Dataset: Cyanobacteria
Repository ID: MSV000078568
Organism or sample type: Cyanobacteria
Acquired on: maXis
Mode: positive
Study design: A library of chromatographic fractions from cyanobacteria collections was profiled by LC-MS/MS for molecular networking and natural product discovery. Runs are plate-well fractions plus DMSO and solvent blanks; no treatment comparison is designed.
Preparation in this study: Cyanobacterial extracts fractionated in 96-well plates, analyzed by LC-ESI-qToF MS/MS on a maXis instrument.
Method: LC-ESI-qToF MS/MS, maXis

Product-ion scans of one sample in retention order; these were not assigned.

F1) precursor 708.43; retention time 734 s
495.27 / 100 | 708.51 / 81 | 551.33 / 56 | 663.45 / 55 | 664.45 / 46 | 439.21 / 32 | 496.27 / 32 | 607.40 / 31 | 552.33 / 26 | 383.15 / 12 | 665.46 / 12 | 497.27 / 12 | 226.95 / 11 | 637.40 / 10

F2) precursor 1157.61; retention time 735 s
494.57 / 100 | 495.57 / 40 | 1157.75 / 19 | 226.95 / 15 | 496.58 / 12 | 518.23 / 11 | 903.54 / 11 | 604.26 / 10 | 902.55 / 9 | 430.92 / 7 | 574.27 / 7 | 861.49 / 7 | 901.55 / 5 | 296.99 / 5

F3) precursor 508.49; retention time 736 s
508.55 / 100 | 256.26 / 21 | 284.30 / 11 | 285.30 / 8 | 83.48 / 6 | 371.16 / 6 | 256.30 / 6 | 440.16 / 5 | 471.08 / 5 | 508.43 / 5 | 294.48 / 5 | 257.27 / 5 | 372.96 / 5 | 441.31 / 5

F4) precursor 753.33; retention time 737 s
685.44 / 100 | 686.44 / 52 | 711.38 / 43 | 709.38 / 27 | 753.43 / 18 | 688.47 / 13 | 710.39 / 13 | 712.39 / 12 | 620.42 / 12 | 712.43 / 12 | 751.50 / 12 | 226.95 / 12 | 753.48 / 11 | 750.56 / 11

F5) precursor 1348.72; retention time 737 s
685.43 / 100 | 686.44 / 57 | 687.45 / 14 | 1315.98 / 13 | 1348.89 / 12 | 362.93 / 8 | 688.44 / 6 | 430.91 / 5 | 158.96 / 5 | 789.45 / 4 | 701.40 / 4 | 1085.78 / 4 | 226.95 / 4 | 702.88 / 4

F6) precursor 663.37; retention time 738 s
663.45 / 100 | 495.26 / 65 | 496.27 / 45 | 439.20 / 32 | 440.21 / 25 | 226.96 / 22 | 362.93 / 22 | 593.39 / 19 | 383.14 / 19 | 551.33 / 19 | 607.39 / 18 | 620.43 / 14 | 552.33 / 14 | 661.46 / 13

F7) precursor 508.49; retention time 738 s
508.55 / 100 | 284.29 / 23 | 285.30 / 12 | 441.30 / 9 | 506.53 / 8 | 226.95 / 7 | 345.40 / 6 | 363.77 / 6 | 193.31 / 6 | 242.29 / 6 | 284.15 / 6 | 471.82 / 6 | 256.26 / 6 | 406.73 / 6

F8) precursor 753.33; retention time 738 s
685.43 / 100 | 709.38 / 54 | 686.44 / 46 | 711.38 / 30 | 710.38 / 29 | 712.38 / 23 | 620.42 / 23 | 751.52 / 19 | 687.44 / 18 | 753.43 / 16 | 751.65 / 16 | 621.42 / 14 | 749.49 / 14 | 696.38 / 12

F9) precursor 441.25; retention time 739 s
441.30 / 100 | 439.51 / 41 | 438.50 / 25 | 391.22 / 12 | 304.85 / 11 | 154.24 / 8 | 414.18 / 8 | 441.51 / 8 | 176.04 / 7 | 169.96 / 7 | 283.33 / 7 | 438.89 / 7 | 275.93 / 7 | 439.28 / 6

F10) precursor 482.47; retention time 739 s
482.53 / 100 | 480.55 / 68 | 441.30 / 19 | 442.30 / 13 | 482.81 / 12 | 282.32 / 10 | 256.28 / 10 | 241.27 / 9 | 268.30 / 9 | 228.27 / 8 | 254.29 / 8 | 262.23 / 8 | 352.29 / 8 | 464.55 / 8

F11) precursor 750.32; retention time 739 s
709.38 / 100 | 685.43 / 33 | 710.39 / 30 | 711.38 / 30 | 747.86 / 23 | 746.84 / 18 | 686.44 / 17 | 712.38 / 17 | 226.96 / 11 | 707.26 / 9 | 747.50 / 8 | 607.41 / 8 | 678.47 / 8 | 709.30 / 8

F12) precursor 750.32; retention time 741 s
709.38 / 100 | 710.38 / 45 | 711.37 / 37 | 685.43 / 29 | 712.38 / 28 | 362.93 / 12 | 746.84 / 11 | 750.52 / 11 | 750.60 / 10 | 331.23 / 8 | 713.38 / 8 | 492.75 / 7 | 679.50 / 7 | 685.60 / 7

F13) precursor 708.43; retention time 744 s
708.51 / 100 | 495.27 / 92 | 663.45 / 58 | 551.32 / 49 | 664.46 / 38 | 607.39 / 36 | 496.27 / 24 | 608.39 / 22 | 439.20 / 21 | 552.33 / 21 | 637.41 / 18 | 608.36 / 15 | 644.43 / 15 | 494.56 / 13

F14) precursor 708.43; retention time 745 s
708.51 / 100 | 663.46 / 87 | 664.45 / 30 | 495.26 / 19 | 644.43 / 17 | 439.21 / 15 | 551.33 / 13 | 494.57 / 10 | 607.39 / 10 | 706.48 / 10 | 226.95 / 10 | 705.51 / 9 | 430.91 / 9 | 705.44 / 9

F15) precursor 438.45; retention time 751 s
438.45 / 100 | 371.12 / 9 | 438.57 / 8 | 435.31 / 8 | 216.91 / 7 | 300.93 / 7 | 301.13 / 6 | 405.59 / 6 | 323.52 / 6 | 150.08 / 6 | 307.89 / 6 | 406.19 / 6 | 262.88 / 6 | 310.59 / 6
